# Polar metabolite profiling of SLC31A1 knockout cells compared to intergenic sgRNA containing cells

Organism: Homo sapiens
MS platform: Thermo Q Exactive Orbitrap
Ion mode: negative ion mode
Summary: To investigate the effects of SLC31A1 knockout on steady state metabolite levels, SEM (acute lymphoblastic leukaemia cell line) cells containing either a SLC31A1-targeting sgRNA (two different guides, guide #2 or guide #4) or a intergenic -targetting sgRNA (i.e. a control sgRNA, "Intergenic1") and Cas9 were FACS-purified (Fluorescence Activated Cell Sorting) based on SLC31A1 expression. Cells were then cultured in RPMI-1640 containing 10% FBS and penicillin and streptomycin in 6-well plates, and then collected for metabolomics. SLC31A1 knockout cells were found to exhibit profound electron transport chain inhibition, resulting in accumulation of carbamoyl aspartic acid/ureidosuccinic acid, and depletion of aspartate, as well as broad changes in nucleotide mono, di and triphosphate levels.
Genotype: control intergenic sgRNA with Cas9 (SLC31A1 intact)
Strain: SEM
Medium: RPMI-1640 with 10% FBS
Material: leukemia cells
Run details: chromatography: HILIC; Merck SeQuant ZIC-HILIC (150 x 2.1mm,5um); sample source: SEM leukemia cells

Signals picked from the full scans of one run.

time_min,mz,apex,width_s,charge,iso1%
11.04,393.068,1.1e5,28,-,-
11.06,426.022,8.1e5,15,-,-
11.06,185.009,4.7e5,13,-,-
11.06,201.040,2.0e5,10,-,-
11.06,433.043,1.7e5,24,-,-
11.06,110.025,1.1e5,60,-,-
11.06,353.053,9.0e4,13,-,-
11.06,195.030,8.8e4,8,-,-
11.06,258.921,8.3e4,12,-,-
11.08,154.014,2.6e5,20,-,-
11.08,219.015,1.5e5,10,-,-
11.08,335.007,1.4e5,9,-,-
11.08,289.033,1.2e5,12,-,-
11.08,283.264,1.0e5,42,-,-
11.08,315.036,1.0e5,14,-,-
11.08,157.087,9.5e4,55,-,-
11.08,497.058,9.2e4,10,-,-
11.08,146.010,9.0e4,7,-,-
11.10,119.035,8.5e5,10,-,-
11.10,149.009,6.1e5,9,-,-
11.10,311.062,4.5e5,13,-,-
11.10,145.014,3.3e5,17,-,-
11.10,113.024,2.5e5,13,-,-
11.12,198.004,6.7e5,14,-,-
11.12,347.006,1.8e5,10,-,-
11.12,463.054,1.6e5,10,-,-
11.12,139.040,1.4e5,34,-,-
11.12,757.968,1.0e5,14,-,-
11.12,371.006,8.4e4,5,-,-
11.14,407.027,5.9e5,21,1,18
11.14,425.039,2.8e5,7,-,-
11.14,277.037,2.8e5,15,-,-
11.14,146.994,2.5e5,9,-,-
11.14,142.999,2.1e5,10,-,-
11.14,201.004,1.5e5,14,-,-
11.14,136.964,9.2e4,14,-,-
11.14,461.038,9.2e4,8,-,-
11.14,124.994,9.1e4,8,-,-
11.14,198.016,9.0e4,10,-,-
11.16,161.009,1.2e6,10,1,7
